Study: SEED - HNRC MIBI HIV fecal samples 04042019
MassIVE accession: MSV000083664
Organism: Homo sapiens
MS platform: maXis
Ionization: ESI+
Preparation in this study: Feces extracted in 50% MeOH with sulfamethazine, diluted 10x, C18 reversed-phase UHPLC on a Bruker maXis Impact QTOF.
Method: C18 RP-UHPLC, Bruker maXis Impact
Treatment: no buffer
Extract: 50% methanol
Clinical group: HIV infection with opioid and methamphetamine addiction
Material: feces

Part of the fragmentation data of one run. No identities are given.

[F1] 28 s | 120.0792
```
#1 120.0786 15
#2 118.0623 8
#3 117.0557 3
#4 105.0430 10
#5 104.0549 9
#6 103.0532 100
#7 102.0455 9
#8 95.0471 5
#9 93.0677 5
#10 92.0544 3
#11 91.0525 41
#12 81.0320 5
#13 78.0425 5
#14 77.0371 42
#15 65.0371 5
```

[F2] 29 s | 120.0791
```
#1 120.0788 18
#2 118.0639 8
#3 105.0428 10
#4 104.0549 13
#5 103.0523 100
#6 102.0459 6
#7 95.0475 7
#8 93.0664 3
#9 91.0531 42
#10 77.0370 39
#11 65.0409 3
```

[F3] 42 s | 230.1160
```
#1 230.1158 52
#2 216.0966 14
#3 215.0921 100
#4 201.0725 3
#5 200.0684 34
#6 182.0611 4
#7 172.0739 8
#8 154.0645 4
#9 86.0946 6
```

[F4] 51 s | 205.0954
```
#1 188.0692 12
#2 170.0585 14
#3 159.0898 15
#4 147.0622 7
#5 146.0580 87
#6 144.0789 36
#7 143.0712 36
#8 142.0634 19
#9 132.0790 24
#10 130.0630 16
#11 119.0677 6
#12 118.0635 100
#13 117.0565 11
#14 115.0526 14
#15 91.0529 7
```

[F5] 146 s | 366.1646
```
#1 295.0887 18
#2 269.0742 83
#3 263.1179 5
#4 237.0995 19
#5 236.0934 10
#6 236.0251 4
#7 227.0324 4
#8 226.0303 100
#9 208.0983 4
#10 208.0215 4
#11 198.0358 6
#12 171.0242 5
#13 120.0427 11
#14 84.0801 5
```

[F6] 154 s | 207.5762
```
#1 200.0182 10
#2 199.0203 22
#3 198.0353 50
#4 197.0285 8
#5 196.0202 8
#6 194.0572 10
#7 193.0497 6
#8 184.0197 7
#9 173.0212 5
#10 172.0262 16
#11 171.0246 100
#12 166.0627 5
#13 165.0517 12
#14 164.0478 76
#15 155.0658 5
#16 154.0637 22
#17 139.0518 4
#18 128.0602 7
#19 114.1092 4
#20 113.1056 80
#21 84.0788 16
#22 70.0640 3
```

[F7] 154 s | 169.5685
```
#1 165.0511 17
#2 164.0482 100
#3 155.0598 4
#4 145.0108 4
#5 140.0470 5
#6 139.0536 8
#7 113.1056 9
#8 103.0534 4
#9 84.0792 7
```

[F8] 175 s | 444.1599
```
#1 444.1590 55
#2 326.1027 8
#3 325.1029 23
#4 301.0834 7
#5 300.0878 32
#6 299.0841 100
#7 292.1204 7
#8 291.1132 6
#9 284.0623 6
#10 283.0524 19
#11 269.0795 8
#12 267.1125 18
#13 266.1033 21
#14 265.0984 25
#15 257.1105 5
#16 257.0488 7
#17 256.0451 18
#18 251.0855 5
#19 172.0964 17
#20 166.0858 5
#21 116.0690 7
#22 110.0703 5
```

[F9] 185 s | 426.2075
```
#1 424.1962 4
#2 407.1806 4
#3 406.1801 7
#4 250.1679 3
#5 241.0996 15
#6 234.1459 3
#7 233.1393 3
#8 180.1032 3
#9 158.0090 4
#10 157.0128 6
#11 156.0107 100
#12 140.0145 5
#13 136.0747 5
#14 125.1066 16
#15 108.0440 13
#16 92.0487 3
#17 84.0796 7
```

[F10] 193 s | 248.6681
```
#1 245.1639 8
#2 228.1337 9
#3 214.1187 30
#4 197.0922 6
#5 158.0918 13
#6 157.1003 13
#7 143.0838 8
#8 141.0654 17
#9 131.0847 50
#10 129.0690 35
#11 128.0606 12
#12 127.0492 37
#13 120.0796 16
#14 117.0690 35
#15 116.0595 5
#16 115.0536 12
#17 113.0697 10
#18 101.0704 31
#19 100.0752 69
#20 92.0574 6
#21 91.0535 100
#22 84.0436 6
```

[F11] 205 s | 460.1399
```
#1 460.1379 22
#2 341.0828 15
#3 332.1003 9
#4 317.0643 7
#5 316.0673 23
#6 315.0637 100
#7 300.0422 11
#8 272.0262 10
#9 267.0595 7
#10 250.1581 13
#11 250.1256 4
#12 239.0426 3
#13 180.1016 10
#14 172.0970 8
#15 156.0769 3
#16 136.0758 4
#17 110.0684 3
#18 84.0810 4
```

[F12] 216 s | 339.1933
```
#1 192.0654 3
#2 182.0817 24
#3 180.1008 4
#4 165.0741 9
#5 164.0707 100
#6 138.0892 4
#7 137.0822 3
#8 136.0750 28
```

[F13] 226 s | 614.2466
```
#1 612.3430 31
#2 611.8329 52
#3 611.3350 100
#4 487.2640 6
#5 486.2660 18
#6 472.2819 4
#7 471.2730 8
#8 470.2694 29
#9 457.2212 4
#10 441.2201 5
#11 440.2206 16
#12 416.1701 15
#13 346.1913 4
#14 345.1835 30
#15 261.1595 6
#16 260.1542 11
#17 259.1450 11
#18 180.1028 13
#19 166.0851 6
#20 156.0117 18
#21 140.0164 4
#22 84.0813 5
```

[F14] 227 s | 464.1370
```
#1 386.1784 6
#2 385.1809 23
#3 384.1775 83
#4 344.1761 5
#5 280.0993 5
#6 279.0973 21
#7 255.0791 4
#8 254.0842 19
#9 253.0814 100
#10 221.1084 6
#11 158.1173 9
```

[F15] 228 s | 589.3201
```
#1 589.3197 100
#2 587.3269 3
#3 587.2748 4
#4 586.8151 8
#5 586.3129 7
#6 558.0198 3
#7 465.2544 4
#8 437.2353 4
#9 384.1828 3
#10 305.1592 4
#11 289.1588 3
#12 287.1500 3
#13 279.1013 4
#14 243.1396 3
#15 180.1023 14
#16 177.1110 4
#17 166.0870 4
#18 156.0765 3
#19 155.0701 3
#20 133.0875 9
#21 111.0438 5
#22 89.0594 6
```

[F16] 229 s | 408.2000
```
#1 406.1603 100
#2 257.0979 4
#3 237.1977 5
#4 220.1707 7
#5 202.1602 7
#6 173.0095 4
#7 172.0068 44
#8 146.0972 3
#9 129.0701 3
#10 124.0394 17
#11 120.0810 5
#12 108.0450 9
```

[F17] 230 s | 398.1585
```
#1 398.1581 17
#2 280.1003 4
#3 279.0979 29
#4 273.1631 3
#5 255.0790 5
#6 254.0847 17
#7 253.0817 100
#8 247.1258 9
#9 222.1121 5
#10 221.1091 33
#11 211.0416 3
#12 210.0390 18
#13 172.0978 11
```

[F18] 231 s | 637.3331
```
#1 637.3349 24
#2 635.3529 12
#3 635.2186 3
#4 634.8544 24
#5 634.3504 84
#6 634.2283 3
#7 633.8506 100
#8 633.3508 6
#9 610.3347 7
#10 512.2514 6
#11 511.2326 3
#12 510.2295 6
#13 491.2710 5
#14 469.2627 13
#15 448.2690 3
#16 346.1802 3
#17 345.1794 9
#18 344.1764 59
#19 343.1678 23
#20 180.1020 7
```

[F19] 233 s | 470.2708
```
#1 470.2711 33
#2 468.3111 5
#3 347.1884 4
#4 346.1876 21
#5 345.1848 100
#6 344.1769 18
#7 285.1612 10
#8 279.0964 3
#9 180.1038 10
#10 178.0874 6
#11 166.0881 19
#12 156.0775 15
#13 126.0913 6
#14 110.0718 11
#15 83.0856 5
```

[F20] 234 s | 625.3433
```
#1 623.0404 28
#2 622.0380 100
#3 558.0262 4
#4 541.0145 3
#5 540.0120 13
#6 477.9936 5
#7 393.9764 3
```

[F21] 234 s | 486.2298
```
#1 484.3069 100
#2 439.2975 5
#3 438.3027 17
#4 349.1434 9
#5 346.1517 4
#6 345.1468 17
#7 211.1339 8
#8 193.1236 6
#9 182.0832 4
#10 180.1049 7
#11 168.0659 6
#12 156.0771 36
#13 138.0916 4
#14 110.0719 26
```

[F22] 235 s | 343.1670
```
#1 343.1672 100
#2 325.1526 4
#3 316.1728 5
#4 315.1692 10
#5 297.1599 6
#6 211.0542 4
#7 202.0860 6
#8 187.0894 5
#9 169.0813 11
#10 157.1029 5
#11 150.0906 4
#12 148.0737 6
#13 140.0529 6
#14 131.0865 8
#15 129.0724 5
#16 117.0696 9
#17 110.0728 4
#18 98.0055 6
#19 91.0530 7
```

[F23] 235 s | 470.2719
```
#1 470.2708 55
#2 468.3138 10
#3 346.1886 22
#4 345.1855 100
#5 344.1759 5
#6 301.1565 4
#7 285.1613 4
#8 272.1537 3
#9 180.1028 6
#10 166.0878 13
#11 156.0781 7
#12 126.0915 4
#13 110.0704 4
```

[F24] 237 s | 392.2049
```
#1 392.2052 7
#2 241.1026 11
#3 202.1605 6
#4 158.0086 4
#5 157.0152 8
#6 156.0123 100
#7 146.0971 4
#8 129.0704 4
#9 120.0813 8
#10 108.0448 15
#11 92.0499 5
```

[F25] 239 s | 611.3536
```
#1 595.3458 12
#2 594.3390 42
#3 593.3444 35
#4 581.3065 19
#5 564.2999 28
#6 563.2958 100
#7 537.3174 13
#8 507.2675 16
#9 476.2266 12
#10 469.2625 20
#11 468.2560 59
#12 450.2448 19
#13 449.2685 8
#14 448.2673 39
#15 404.1993 9
#16 361.1971 10
#17 359.1639 9
#18 344.1778 28
#19 343.1707 13
#20 301.1577 13
#21 228.1361 10
#22 180.1040 10
```

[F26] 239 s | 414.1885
```
#1 414.1891 100
#2 412.2530 8
#3 398.1667 8
#4 397.1638 12
#5 303.1723 6
#6 301.1626 9
#7 294.1385 22
#8 293.1587 6
#9 271.1498 6
#10 265.0729 7
#11 249.1664 6
#12 215.1121 6
#13 206.0551 7
#14 201.1023 6
#15 197.0960 6
#16 180.0986 13
#17 172.0737 9
#18 137.0997 6
#19 126.0946 8
#20 124.0738 6
#21 98.0088 7
#22 84.0834 10
```

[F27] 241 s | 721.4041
```
#1 721.4036 100
#2 719.8904 3
#3 719.3970 4
#4 719.2745 8
#5 718.8932 4
#6 718.3936 8
#7 718.2730 14
#8 705.3165 3
#9 600.3275 4
#10 599.3168 22
#11 598.3055 3
#12 569.3221 3
#13 562.2446 3
#14 525.2972 3
#15 481.2713 3
#16 474.2323 10
#17 473.2183 9
#18 472.2163 6
#19 180.1032 4
#20 177.1117 4
#21 133.0860 9
#22 89.0608 5
```

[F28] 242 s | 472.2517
```
#1 469.3194 4
#2 348.1700 4
#3 347.1643 15
#4 303.1729 14
#5 181.1048 10
#6 180.1031 100
#7 168.1028 8
#8 168.0659 6
#9 124.0767 8
```

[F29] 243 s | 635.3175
```
#1 635.3172 36
#2 512.2374 5
#3 511.2351 35
#4 510.2312 100
#5 344.1351 5
#6 343.1344 24
#7 180.1027 4
```

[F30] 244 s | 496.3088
```
#1 494.2311 62
#2 478.2990 5
#3 450.1618 4
#4 369.1481 12
#5 326.1558 4
#6 325.1557 5
#7 313.1539 8
#8 253.1354 4
#9 206.0812 7
#10 203.0886 6
#11 202.0851 61
#12 188.0717 9
#13 185.0801 11
#14 184.0746 100
#15 180.1024 15
#16 168.1020 10
#17 147.0660 7
#18 146.0577 7
#19 125.0015 9
#20 104.1071 5
#21 89.0573 6
#22 86.0971 4
```
